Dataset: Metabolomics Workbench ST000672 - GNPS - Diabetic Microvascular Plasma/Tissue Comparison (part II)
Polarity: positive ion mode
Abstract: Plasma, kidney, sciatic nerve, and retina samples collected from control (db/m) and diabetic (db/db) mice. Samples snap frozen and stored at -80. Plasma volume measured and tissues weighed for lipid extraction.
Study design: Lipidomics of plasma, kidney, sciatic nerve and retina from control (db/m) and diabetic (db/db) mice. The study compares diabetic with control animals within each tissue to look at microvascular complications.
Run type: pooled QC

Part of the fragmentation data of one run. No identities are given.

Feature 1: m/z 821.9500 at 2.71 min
strong (>30%): 637.291 637.316 656.801 659.294
medium (5-30%): 184.070 353.260 490.178 492.190 581.253 654.314 655.340 656.845 821.946

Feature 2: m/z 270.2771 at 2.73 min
strong (>30%): 253.946 270.279
medium (5-30%): 141.029 225.919
weak (<5%): 102.091 127.090 141.055 141.067 180.942 196.143 235.119

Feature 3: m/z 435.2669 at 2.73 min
strong (>30%): 353.267 435.266
medium (5-30%): 104.994 301.211 328.959 375.249 388.973
weak (<5%): 271.982 352.161

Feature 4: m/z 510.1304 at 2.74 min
strong (>30%): 372.990 386.969
medium (5-30%): 312.949 326.964 370.940 433.047 510.131
weak (<5%): 493.104

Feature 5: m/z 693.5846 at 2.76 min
strong (>30%): 363.308
medium (5-30%): 337.292 693.585

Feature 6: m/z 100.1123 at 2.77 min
strong (>30%): 55.057 83.087 100.114
weak (<5%): 53.041

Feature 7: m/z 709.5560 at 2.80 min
strong (>30%): 353.265 379.282
medium (5-30%): 653.332 709.557

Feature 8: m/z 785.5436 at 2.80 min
strong (>30%): 429.250 455.267 785.550
medium (5-30%): 295.190 321.210 395.250 429.293 633.474 725.522
weak (<5%): 184.073 295.201 369.235 651.481

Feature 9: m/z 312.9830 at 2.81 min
strong (>30%): 91.056 149.023 205.085 250.967 296.955
medium (5-30%): 73.050 95.086 149.034 252.946 268.982 310.981
weak (<5%): 55.061 271.939

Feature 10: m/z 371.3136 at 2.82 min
strong (>30%): 267.002 281.050 355.071
medium (5-30%): 59.063 73.052 83.052 111.041 129.056 248.995 250.973 252.986 268.980 314.981 326.965 339.165 353.302 353.311 355.105
weak (<5%): 101.065

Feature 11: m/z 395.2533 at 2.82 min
strong (>30%): 321.210 395.258
medium (5-30%): 313.984 335.227
weak (<5%): 238.968 321.186 337.281 378.340

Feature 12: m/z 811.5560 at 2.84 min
strong (>30%): 321.211 455.272 811.562
medium (5-30%): 395.236 395.255 659.487 751.538 751.553
weak (<5%): 184.073

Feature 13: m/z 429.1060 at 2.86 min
strong (>30%): 312.989 326.966
medium (5-30%): 252.992 295.197 369.037 369.215 429.112
weak (<5%): 101.106 324.982 341.017 387.057

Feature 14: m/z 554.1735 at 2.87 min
strong (>30%): 355.070 371.101
medium (5-30%): 207.032 223.063 266.999 281.051 297.082 519.138 537.149 554.175
weak (<5%): 341.017

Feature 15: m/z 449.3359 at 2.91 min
strong (>30%): 59.062 449.334
medium (5-30%): 313.979 326.960 326.981 328.954 328.975 366.176 370.964 386.942 386.968 388.961 389.013 402.990
weak (<5%): 388.924 402.967

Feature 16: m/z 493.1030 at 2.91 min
strong (>30%): 386.967
medium (5-30%): 312.968 327.960 328.964 364.170 370.926 370.939 372.985 390.996 433.239 446.980 476.308
weak (<5%): 329.970 402.966

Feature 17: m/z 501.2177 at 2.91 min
strong (>30%): 268.978 270.993
medium (5-30%): 252.988 286.984 289.006 313.041 355.086 373.097 501.217
weak (<5%): 252.948

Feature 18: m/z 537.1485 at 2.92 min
strong (>30%): 355.072 371.103 477.251
medium (5-30%): 207.032 223.065 267.000 281.052 326.956 327.967 400.054 403.211
weak (<5%): 73.047 265.016 460.113

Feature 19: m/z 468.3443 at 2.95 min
strong (>30%): 283.179 425.295 450.332 468.342
medium (5-30%): 133.089 372.994 386.963 388.959 415.372 433.368 451.348 451.365
weak (<5%): 89.058 328.962 328.982 374.996

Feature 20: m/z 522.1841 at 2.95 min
strong (>30%): 326.967 328.969
medium (5-30%): 184.076 312.957 313.987 314.986 327.967 346.987 371.035 385.070 389.040 431.095 445.112 449.099 522.188
weak (<5%): 344.972 386.965

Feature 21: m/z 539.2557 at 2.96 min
strong (>30%): 184.073 185.077 357.069 371.105 373.097 387.968 521.364 521.386 539.251
medium (5-30%): 73.047 104.108 223.059 268.996 281.042 282.056 283.056 313.953 329.969 355.079 356.065 356.328 372.089 372.105 389.949 401.999 402.962 403.961 479.186

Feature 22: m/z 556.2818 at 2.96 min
strong (>30%): 357.069 371.101 373.099
medium (5-30%): 207.032 209.030 223.063 224.064 225.061 266.999 268.000 268.997 281.051 282.051 283.049 355.071 356.070 372.102 521.135 539.147
weak (<5%): 299.079 343.017

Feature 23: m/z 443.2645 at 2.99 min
strong (>30%): 312.987 326.968
medium (5-30%): 309.213 323.226 328.966 383.064 401.068 443.265
weak (<5%): 328.986

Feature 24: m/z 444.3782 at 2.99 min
strong (>30%): 313.987 326.963 327.970 444.378
medium (5-30%): 59.064 252.980 266.997 310.215 312.988 315.179 324.231 384.071 402.075 427.308
weak (<5%): 100.116 323.213 326.935

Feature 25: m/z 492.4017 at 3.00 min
strong (>30%): 102.127 270.977 326.967 363.175 419.237 475.303 492.401
medium (5-30%): 251.046 268.978 288.986 307.108 312.988 315.983 326.998 327.012 327.964 329.965 331.035 341.021 342.995 349.042 355.038 386.962 401.084 413.027 415.090 432.216 475.156

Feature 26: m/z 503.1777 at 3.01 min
strong (>30%): 309.213 312.989 323.228 326.967 383.065 383.246 443.270
medium (5-30%): 269.982 270.975 272.985 281.049 291.004 328.978 333.051 375.102 383.283 401.070 415.026 443.116 443.141 485.169 485.190 503.175
weak (<5%): 147.065 312.943 386.965

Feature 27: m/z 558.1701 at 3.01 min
strong (>30%): 357.068 359.070 373.100 374.100 375.098 558.177
medium (5-30%): 207.032 209.031 223.062 224.061 225.061 226.062 227.056 267.997 268.996 269.999 270.995 282.050 283.050 284.044 285.047 356.069 358.069 371.102 372.100 523.143 541.134 541.160

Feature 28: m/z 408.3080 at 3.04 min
strong (>30%): 149.023 221.176 250.178 391.287 408.308
medium (5-30%): 81.020 167.034 178.122 195.120 222.188 249.176 266.171 325.183 326.967 328.980 331.023 362.297 391.320 406.293
weak (<5%): 88.113 164.104 206.149

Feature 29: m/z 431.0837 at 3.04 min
strong (>30%): 326.970
medium (5-30%): 268.987 312.298 312.941 312.989

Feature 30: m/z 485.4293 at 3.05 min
strong (>30%): 100.113 312.984 323.225 324.230 326.964 485.432
medium (5-30%): 59.063 307.251 310.975 384.247 443.124
weak (<5%): 55.057 381.285
